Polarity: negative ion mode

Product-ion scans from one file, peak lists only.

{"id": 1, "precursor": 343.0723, "mzs": [59.0121, 61.9834, 85.0261, 96.9574, 105.0134, 130.0871, 150.0360, 151.0344, 255.0822, 283.2631], "intensities": [15, 2, 3, 2, 2, 3, 2, 2, 6, 100]}

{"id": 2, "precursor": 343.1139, "mzs": [59.0121, 60.0121, 61.0107, 61.9866, 71.0107, 85.0273, 89.0202, 90.0225, 178.9704, 283.2607], "intensities": [33, 6, 3, 3, 3, 9, 6, 3, 3, 100]}

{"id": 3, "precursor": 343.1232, "mzs": [59.0099, 61.9855, 148.0576, 283.2607], "intensities": [8, 100, 4, 31]}

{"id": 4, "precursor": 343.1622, "mzs": [59.0120, 88.0380, 129.0617, 283.2630], "intensities": [19, 3, 3, 100]}

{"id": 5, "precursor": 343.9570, "mzs": [78.9545, 96.9684, 140.9609, 142.9736, 184.9506, 227.9895, 254.0099, 256.0218, 284.2721, 325.9992], "intensities": [8, 14, 10, 6, 12, 9, 100, 14, 13, 8]}

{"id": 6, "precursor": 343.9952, "mzs": [183.9902, 184.9372, 185.9479, 200.9751, 212.0245, 226.9717, 227.9811, 256.0106, 284.2697, 300.0041], "intensities": [20, 47, 19, 35, 77, 29, 98, 100, 19, 59]}

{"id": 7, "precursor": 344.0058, "mzs": [78.9558, 86.0224, 96.9656, 140.9609, 183.9997, 184.9486, 212.0347, 254.0076, 256.0285, 284.2626], "intensities": [8, 8, 24, 10, 8, 27, 10, 100, 19, 13]}

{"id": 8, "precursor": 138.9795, "mzs": [42.9970, 62.9613, 76.9662, 78.9557], "intensities": [2, 3, 20, 100]}

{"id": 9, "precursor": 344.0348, "mzs": [78.9558, 96.9643, 184.9544, 210.0271, 228.0001, 239.9919, 251.9991, 254.0098, 256.0308, 282.0057], "intensities": [14, 14, 14, 14, 14, 14, 14, 100, 14, 14]}

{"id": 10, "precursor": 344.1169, "mzs": [283.2610, 284.2608], "intensities": [20, 100]}

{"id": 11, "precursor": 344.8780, "mzs": [59.0099, 78.9533, 96.9587, 116.9273, 136.9620, 148.9534, 176.8967, 178.8859, 194.9035, 256.8576], "intensities": [76, 100, 25, 51, 25, 25, 25, 76, 76, 76]}

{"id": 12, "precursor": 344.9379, "mzs": [59.0109, 78.9557, 136.9635, 148.9602, 154.9683, 166.9708, 194.8937, 224.8733, 236.9089, 256.8507], "intensities": [21, 100, 52, 7, 21, 14, 7, 7, 7, 7]}

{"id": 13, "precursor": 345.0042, "mzs": [59.0120, 61.9844, 130.0596, 146.0616, 162.0510, 174.0549, 255.2274, 255.2431, 283.2578, 339.1907], "intensities": [31, 15, 23, 15, 15, 15, 23, 31, 100, 39]}

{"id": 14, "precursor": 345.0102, "mzs": [42.9961, 59.0099, 59.0153, 78.9582, 82.0256, 96.9628, 110.0217, 160.9581, 170.9995, 285.2710], "intensities": [13, 100, 13, 53, 13, 66, 13, 27, 53, 27]}

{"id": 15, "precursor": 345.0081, "mzs": [59.0110, 78.9558, 96.9657, 98.9709, 110.0248, 132.0305, 138.9791, 160.9583, 171.0052, 283.2701], "intensities": [36, 71, 100, 18, 18, 18, 36, 18, 45, 18]}

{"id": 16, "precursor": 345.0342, "mzs": [59.0110, 78.9557, 88.0393, 96.9656, 132.0255, 156.9254, 168.9874, 171.0033, 174.9353, 175.0318], "intensities": [11, 41, 11, 100, 53, 16, 8, 8, 27, 8]}

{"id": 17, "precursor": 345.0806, "mzs": [59.0099, 89.0203, 130.0871, 161.0420, 172.0968, 201.0369, 283.2655], "intensities": [7, 100, 6, 15, 6, 34, 5]}

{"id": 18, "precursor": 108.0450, "mzs": [45.9903, 61.9864, 80.0464, 108.0423], "intensities": [20, 100, 40, 100]}

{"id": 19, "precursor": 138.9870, "mzs": [42.9970, 62.9613, 76.9662, 78.9557], "intensities": [2, 3, 20, 100]}

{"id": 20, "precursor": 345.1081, "mzs": [59.0099, 61.9823, 80.9114, 127.0471, 128.0263, 145.0565, 263.1106, 263.9966, 283.2633, 285.2669], "intensities": [27, 7, 13, 27, 7, 100, 13, 13, 27, 13]}

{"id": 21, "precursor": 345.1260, "mzs": [59.0100, 61.9878, 131.0683, 147.0403, 153.0377, 154.0408, 165.0549, 194.0566, 283.2585, 284.2606], "intensities": [100, 12, 10, 17, 12, 10, 25, 10, 96, 10]}

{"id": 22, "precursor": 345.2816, "mzs": [59.0099, 255.2344, 283.2676, 284.2650, 285.2664], "intensities": [3, 3, 100, 6, 3]}

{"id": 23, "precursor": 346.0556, "mzs": [59.0121, 78.9545, 96.9643, 133.0351, 134.0435, 150.9791, 153.9884, 174.9335, 175.9314, 175.9426], "intensities": [5, 100, 65, 5, 25, 5, 5, 8, 5, 5]}

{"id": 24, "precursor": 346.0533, "mzs": [41.9957, 59.0144, 61.9846, 100.0011, 105.9950, 140.0649, 143.0445, 144.0447, 155.0789, 158.0245], "intensities": [25, 25, 51, 62, 25, 25, 25, 100, 38, 38]}

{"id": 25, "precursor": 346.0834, "mzs": [41.9948, 59.0111, 61.9857, 97.0391, 99.9982, 140.0715, 144.0429, 155.0806, 183.0783, 188.0357], "intensities": [4, 4, 4, 4, 4, 4, 100, 15, 5, 11]}

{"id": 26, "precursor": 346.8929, "mzs": [59.0088, 59.0153, 78.9557, 96.9559, 96.9656, 132.0320, 158.9212, 178.8820, 240.8641, 256.9362], "intensities": [20, 20, 100, 40, 80, 40, 40, 40, 40, 40]}

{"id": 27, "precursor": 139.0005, "mzs": [41.0095, 42.9989, 45.9933, 59.0088, 76.9675, 76.9773, 78.9545, 78.9632, 79.9549, 94.9713], "intensities": [7, 14, 7, 7, 100, 14, 7, 7, 85, 7]}

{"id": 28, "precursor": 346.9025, "mzs": [59.0099, 78.9546, 96.9643, 111.0012, 135.0281, 136.9653, 150.9757, 154.9754, 158.9231, 208.9267], "intensities": [18, 100, 22, 3, 10, 7, 7, 13, 17, 7]}

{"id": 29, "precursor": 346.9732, "mzs": [59.0110, 78.9558, 96.9656, 132.0272, 135.0460, 158.9071, 176.9340, 178.8746, 240.8598, 256.9317], "intensities": [39, 100, 54, 30, 30, 20, 39, 20, 30, 39]}

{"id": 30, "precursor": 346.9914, "mzs": [59.0132, 61.9845, 87.0013, 128.0294, 129.0204, 150.0119, 193.0182, 204.0239, 212.9634], "intensities": [66, 34, 34, 34, 100, 34, 34, 34, 34]}

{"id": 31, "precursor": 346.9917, "mzs": [59.0121, 60.9921, 78.9546, 143.9618, 169.9629, 197.9988, 242.9899, 257.0039, 257.0264, 328.9903], "intensities": [53, 10, 10, 30, 20, 20, 20, 100, 20, 30]}

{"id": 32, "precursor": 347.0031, "mzs": [59.0110, 140.9926, 143.9567, 171.9863, 187.0055, 242.9876, 257.0083, 259.0253, 328.9901, 347.0003], "intensities": [15, 6, 14, 10, 6, 10, 100, 13, 23, 6]}

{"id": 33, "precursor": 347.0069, "mzs": [59.0109, 61.9855, 72.9904, 103.0514, 147.0435, 148.0456, 165.0529, 166.0548, 255.2322, 328.9927], "intensities": [13, 10, 10, 17, 97, 47, 100, 41, 13, 13]}

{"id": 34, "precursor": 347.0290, "mzs": [59.0120, 101.0022, 105.0147, 112.9981, 131.0103, 146.9720, 160.9670, 208.9873, 208.9954, 233.0313], "intensities": [54, 27, 13, 13, 100, 40, 13, 27, 54, 40]}

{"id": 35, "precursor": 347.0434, "mzs": [59.0109, 97.9544, 140.9924, 143.9582, 169.0237, 169.9571, 213.0161, 257.0056, 259.0181, 328.9922], "intensities": [16, 8, 8, 18, 8, 8, 8, 100, 10, 24]}

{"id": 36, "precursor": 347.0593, "mzs": [42.9952, 59.0120, 78.9557, 85.0247, 96.9628, 163.0223, 188.9790, 283.2651], "intensities": [33, 100, 33, 67, 33, 33, 33, 33]}

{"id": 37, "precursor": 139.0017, "mzs": [41.0005, 41.9955, 42.9970, 59.0109, 59.9621, 76.9675, 78.9644, 79.9537, 82.9571, 96.9559], "intensities": [7, 13, 50, 20, 7, 100, 20, 26, 20, 75]}

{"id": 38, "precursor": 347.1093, "mzs": [44.9958, 59.0109, 61.9854, 89.0227, 99.0042, 125.0338, 165.0509, 198.9551, 199.1728, 339.1983], "intensities": [12, 40, 29, 100, 12, 12, 12, 17, 12, 17]}

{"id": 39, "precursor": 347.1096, "mzs": [44.9958, 59.0109, 61.9854, 89.0227, 99.0042, 125.0338, 165.0509, 198.9551, 199.1728, 339.1983], "intensities": [12, 40, 29, 100, 12, 12, 12, 17, 12, 17]}

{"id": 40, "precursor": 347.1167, "mzs": [59.0100, 71.0072, 78.9558, 89.0163, 107.0359, 119.0303, 137.0376, 167.0508, 222.9359], "intensities": [66, 34, 34, 34, 34, 34, 34, 100, 34]}

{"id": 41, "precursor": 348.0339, "mzs": [59.0110, 61.9844, 78.9545, 80.9618, 89.0228, 96.9656, 103.0001, 153.9883, 193.0257], "intensities": [51, 25, 51, 51, 25, 51, 100, 51, 51]}

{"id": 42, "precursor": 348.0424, "mzs": [78.9557, 80.9579, 96.9545, 96.9655, 98.9498, 103.0000, 150.9772, 153.9795, 153.9899, 193.0314], "intensities": [100, 16, 16, 32, 16, 79, 32, 16, 32, 32]}

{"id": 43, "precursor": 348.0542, "mzs": [59.0056, 61.9855, 61.9899, 93.0275, 135.9670, 150.0564, 194.0425, 339.1830, 339.2037], "intensities": [11, 75, 11, 22, 22, 100, 54, 22, 43]}

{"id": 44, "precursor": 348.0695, "mzs": [41.9956, 113.0326, 147.0267, 157.0205, 190.0339, 198.9477], "intensities": [34, 66, 34, 100, 100, 34]}

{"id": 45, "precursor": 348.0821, "mzs": [61.9834, 145.0633, 160.0342], "intensities": [19, 100, 19]}

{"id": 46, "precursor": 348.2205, "mzs": [59.0097, 61.9843, 61.9909, 138.0475, 164.9769, 182.0519, 255.2317, 262.0321], "intensities": [51, 100, 51, 51, 51, 51, 51, 51]}

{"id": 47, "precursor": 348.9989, "mzs": [88.0368, 115.0010, 132.0273, 133.0109, 145.9500, 171.9552, 173.9867, 244.9842, 259.0052, 330.9809], "intensities": [10, 29, 100, 31, 24, 10, 10, 15, 71, 19]}

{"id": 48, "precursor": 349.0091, "mzs": [59.0099, 71.0095, 78.9571, 88.0355, 114.9995, 132.0257, 133.0125, 150.9774, 156.8921, 197.0188], "intensities": [14, 9, 86, 9, 19, 100, 38, 82, 14, 37]}

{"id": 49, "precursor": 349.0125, "mzs": [59.0121, 78.9571, 112.9818, 114.9965, 132.0273, 133.0142, 150.9810, 156.8904, 175.0339, 197.0190], "intensities": [10, 26, 5, 11, 100, 15, 55, 9, 18, 16]}

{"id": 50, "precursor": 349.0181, "mzs": [59.0131, 78.9569, 96.9669, 154.9699, 234.9068], "intensities": [11, 100, 16, 70, 11]}

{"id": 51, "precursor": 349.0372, "mzs": [68.9929, 71.0107, 88.0355, 112.9833, 115.0010, 132.0273, 133.0109, 175.0339, 259.0051, 330.9809], "intensities": [3, 3, 5, 3, 5, 100, 6, 6, 20, 5]}

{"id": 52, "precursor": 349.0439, "mzs": [59.0109, 89.0254, 102.9944, 112.9831, 115.0008, 132.0271, 133.0123, 136.9782, 154.9962, 232.9220], "intensities": [19, 5, 5, 10, 24, 5, 100, 10, 10, 5]}

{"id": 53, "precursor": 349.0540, "mzs": [41.9955, 59.0119, 61.9854, 91.0207, 112.9800, 126.8981, 150.0252, 193.0312, 253.2139, 255.2339], "intensities": [27, 41, 27, 41, 27, 27, 100, 55, 69, 27]}

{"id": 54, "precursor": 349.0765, "mzs": [58.0258, 59.0089, 61.9834, 68.9906, 135.0234, 160.0342, 185.0329, 185.0444, 204.0361, 267.0693], "intensities": [20, 41, 20, 20, 61, 61, 41, 41, 41, 100]}

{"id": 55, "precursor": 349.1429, "mzs": [46.9931, 59.0100, 84.0432, 89.0217, 98.0229, 128.0344, 130.0825, 172.0952, 176.0361, 187.0385], "intensities": [47, 6, 15, 11, 41, 69, 6, 7, 100, 6]}

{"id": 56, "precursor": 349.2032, "mzs": [41.9966, 59.0111, 61.9857, 68.9942, 112.9820, 143.1049, 168.0391, 179.0121, 285.9264, 311.1686], "intensities": [10, 15, 100, 15, 5, 10, 15, 26, 10, 10]}

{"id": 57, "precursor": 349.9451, "mzs": [78.9558, 96.9699, 234.9115, 257.8593, 259.9045, 313.9162], "intensities": [100, 100, 51, 51, 51, 51]}

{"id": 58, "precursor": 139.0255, "mzs": [41.9956, 42.9971, 45.9914, 59.0110, 59.9632, 69.0080, 76.9663, 78.9633, 79.9550, 96.9532], "intensities": [20, 45, 5, 12, 3, 3, 100, 8, 5, 10]}

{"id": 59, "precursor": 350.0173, "mzs": [41.9946, 59.0088, 61.9844, 96.9587, 97.0056, 112.9936, 140.0080, 153.0391, 198.9513, 319.9150], "intensities": [33, 33, 65, 65, 33, 33, 49, 49, 65, 100]}

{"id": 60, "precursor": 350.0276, "mzs": [61.9842, 134.0431, 181.0309, 321.1777], "intensities": [10, 100, 21, 10]}

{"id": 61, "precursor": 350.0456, "mzs": [72.0060, 89.0334, 115.0069, 131.0440, 132.0368, 133.0447, 175.0448], "intensities": [22, 95, 7, 31, 100, 22, 7]}

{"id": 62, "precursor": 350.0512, "mzs": [61.9846, 160.0379, 161.0369, 161.0458, 186.0306, 230.0262], "intensities": [100, 50, 50, 50, 100, 100]}

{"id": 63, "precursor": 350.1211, "mzs": [41.9983, 59.0089, 68.9930, 85.0364, 86.0212, 88.0342, 112.9833, 114.9815, 129.0251, 130.0823], "intensities": [16, 16, 8, 8, 100, 16, 16, 8, 24, 16]}

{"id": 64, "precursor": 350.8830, "mzs": [59.0087, 78.9544, 140.8990, 156.8900, 194.9991, 210.8999, 234.8657, 234.8829, 255.2361, 314.8532], "intensities": [80, 100, 40, 40, 40, 61, 61, 40, 40, 61]}

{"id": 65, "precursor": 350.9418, "mzs": [59.0110, 78.9520, 78.9570, 181.0144, 234.8618, 234.9005, 255.2343, 260.9004, 278.8643, 314.8487], "intensities": [100, 51, 17, 17, 17, 17, 34, 17, 17, 17]}

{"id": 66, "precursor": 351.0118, "mzs": [59.0098, 78.9532, 96.9628, 116.9226, 225.0310, 227.9872, 249.9585, 251.9766, 305.0134, 351.0100], "intensities": [100, 14, 14, 14, 29, 29, 29, 43, 43, 43]}

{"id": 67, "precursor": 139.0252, "mzs": [41.9965, 42.9952, 69.0057, 76.9663, 78.9608], "intensities": [50, 25, 25, 100, 25]}

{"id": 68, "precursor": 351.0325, "mzs": [59.0120, 61.9866, 68.9928, 85.0259, 96.9559, 113.0219, 147.0451, 165.0546, 223.0235, 255.2298], "intensities": [51, 7, 6, 9, 9, 9, 7, 23, 7, 100]}

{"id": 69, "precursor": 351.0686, "mzs": [59.0112, 111.0177, 155.0073, 195.0531], "intensities": [2, 100, 19, 3]}

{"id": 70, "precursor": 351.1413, "mzs": [59.0109, 88.0366, 130.0484], "intensities": [4, 83, 100]}

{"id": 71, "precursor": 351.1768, "mzs": [59.0111, 87.0170, 88.0396, 89.0191, 100.0375, 101.0222, 119.0305, 130.0504, 130.0856, 255.2349], "intensities": [56, 3, 27, 11, 13, 5, 18, 35, 100, 5]}

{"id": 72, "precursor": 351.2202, "mzs": [255.2339], "intensities": [100]}

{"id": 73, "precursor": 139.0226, "mzs": [42.9979, 50.0009, 59.0120, 76.9687, 77.9640, 79.9574, 94.9740, 95.0314, 96.9572], "intensities": [13, 4, 8, 55, 4, 24, 4, 4, 100]}

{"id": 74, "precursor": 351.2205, "mzs": [255.2339], "intensities": [100]}

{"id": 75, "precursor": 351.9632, "mzs": [59.0110, 60.0143, 61.9866, 101.0206, 112.9370, 133.9867, 255.2322, 256.2351, 321.9134, 351.9652], "intensities": [66, 13, 18, 9, 18, 9, 42, 65, 100, 28]}

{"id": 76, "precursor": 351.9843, "mzs": [78.9532, 136.9586, 153.9814, 159.8848, 159.8954, 181.9821], "intensities": [20, 100, 20, 40, 40, 40]}

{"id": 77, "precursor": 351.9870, "mzs": [59.0099, 78.9557, 96.9670, 136.9603, 153.9797, 159.8902, 181.9860, 221.1566, 235.1265, 283.2629], "intensities": [61, 100, 80, 80, 20, 61, 80, 40, 20, 40]}

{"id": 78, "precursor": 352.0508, "mzs": [59.0099, 60.0154, 61.9834, 61.9900, 133.9900, 135.0281, 160.0358, 190.0376, 221.1504, 267.0690], "intensities": [100, 15, 60, 45, 15, 75, 45, 30, 30, 92]}

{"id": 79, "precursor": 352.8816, "mzs": [59.0088, 78.9533, 87.0038, 96.9573, 136.9603, 142.8881, 160.8906, 254.9118, 316.8562, 334.8744], "intensities": [100, 32, 11, 43, 11, 11, 22, 22, 32, 22]}

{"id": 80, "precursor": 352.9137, "mzs": [59.0109, 78.9545, 96.9587, 136.9619, 158.9194, 196.9281, 196.9419, 214.9332, 254.9318, 256.9519], "intensities": [63, 41, 17, 100, 17, 17, 8, 17, 33, 8]}

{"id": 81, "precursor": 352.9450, "mzs": [59.0100, 61.9834, 188.9388, 188.9523, 256.9522, 270.9372, 270.9580], "intensities": [100, 9, 60, 18, 9, 9, 9]}

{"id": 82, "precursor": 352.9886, "mzs": [59.0122, 61.9824, 87.9698, 108.8933, 123.9463, 135.9200, 140.9762], "intensities": [100, 2, 5, 2, 12, 2, 7]}

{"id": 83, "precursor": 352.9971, "mzs": [59.0120, 96.9559, 114.0519, 136.9635, 157.1028, 191.0503, 193.9389, 236.8613, 262.9962, 265.0297], "intensities": [100, 7, 7, 7, 15, 15, 22, 15, 62, 15]}

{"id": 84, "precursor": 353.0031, "mzs": [41.9947, 59.0099, 78.9546, 87.0051, 96.9685, 111.0160, 136.9604, 191.0563, 211.0370, 256.9634], "intensities": [9, 100, 29, 7, 28, 58, 9, 9, 7, 33]}

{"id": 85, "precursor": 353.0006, "mzs": [42.9981, 59.0100, 78.9547, 96.9672, 114.9996, 138.9843, 158.8897, 236.8683, 236.9849, 256.9614], "intensities": [22, 100, 15, 15, 22, 63, 15, 22, 29, 29]}

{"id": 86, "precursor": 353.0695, "mzs": [59.0110, 72.9905, 94.9769, 103.0529, 119.0486, 125.0309, 147.0435, 165.0530, 194.0427, 255.2322], "intensities": [40, 6, 7, 10, 9, 7, 62, 100, 3, 4]}

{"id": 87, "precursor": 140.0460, "mzs": [41.9956, 55.0334], "intensities": [100, 50]}

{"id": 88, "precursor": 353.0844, "mzs": [59.0099, 96.9643, 136.9604, 143.0442, 158.8913, 160.8871, 212.9060, 218.8655, 236.8638, 316.8638], "intensities": [100, 14, 28, 14, 42, 14, 42, 28, 42, 42]}

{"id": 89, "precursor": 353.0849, "mzs": [46.9931, 59.0111, 89.0204, 98.0228, 128.0343, 147.0285, 148.0305, 176.0379, 190.0360, 191.0411], "intensities": [29, 100, 13, 46, 72, 18, 13, 89, 50, 41]}

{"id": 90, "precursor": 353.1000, "mzs": [59.0110, 72.9905, 94.9769, 103.0529, 119.0486, 125.0309, 147.0435, 165.0530, 194.0427, 255.2322], "intensities": [40, 6, 7, 10, 9, 7, 62, 100, 3, 4]}

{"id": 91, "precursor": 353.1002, "mzs": [59.0110, 72.9905, 94.9769, 103.0529, 119.0486, 125.0309, 147.0435, 165.0530, 194.0427, 255.2322], "intensities": [40, 6, 7, 10, 9, 7, 62, 100, 3, 4]}

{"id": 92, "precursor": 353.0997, "mzs": [59.0110, 72.9905, 94.9769, 103.0529, 119.0486, 125.0309, 147.0435, 165.0530, 194.0427, 255.2322], "intensities": [40, 6, 7, 10, 9, 7, 62, 100, 3, 4]}

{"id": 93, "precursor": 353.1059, "mzs": [59.0099, 89.0334, 90.0303, 91.0382, 115.0114, 132.0368, 133.0349, 134.0418, 175.0373, 178.0104], "intensities": [77, 43, 9, 26, 9, 100, 9, 26, 17, 9]}

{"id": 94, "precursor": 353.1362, "mzs": [41.9965, 46.9930, 59.0089, 98.0227, 128.0311, 176.0359, 190.0378, 191.0352, 193.0319, 194.0429], "intensities": [17, 8, 67, 22, 26, 47, 23, 23, 17, 100]}

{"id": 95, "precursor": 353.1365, "mzs": [59.0111, 72.9905, 103.0516, 119.0488, 147.0420, 165.0514, 193.0358, 194.0430, 195.0508, 255.2303], "intensities": [36, 6, 11, 8, 71, 100, 5, 25, 8, 6]}

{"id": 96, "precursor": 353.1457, "mzs": [59.0111, 88.0344, 130.0490, 132.0228, 132.0502], "intensities": [100, 88, 88, 18, 18]}

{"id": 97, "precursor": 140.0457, "mzs": [41.9963, 43.0181, 49.9988, 55.0290, 68.9962, 76.9685, 77.9663], "intensities": [100, 5, 5, 14, 5, 9, 14]}

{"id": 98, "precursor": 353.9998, "mzs": [42.0010, 78.9569, 96.9669, 138.9738, 153.9898, 158.9263, 198.9986, 274.8836], "intensities": [3, 20, 100, 3, 14, 3, 11, 3]}

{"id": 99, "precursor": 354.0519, "mzs": [41.9955, 59.0120, 61.9855, 160.0356, 194.0425, 195.0523, 237.0384, 252.0658, 267.0870, 311.0760], "intensities": [25, 48, 70, 61, 46, 48, 100, 46, 25, 31]}

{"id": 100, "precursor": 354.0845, "mzs": [130.0455, 132.0548, 133.0093, 201.0907, 239.0281], "intensities": [51, 51, 51, 100, 51]}
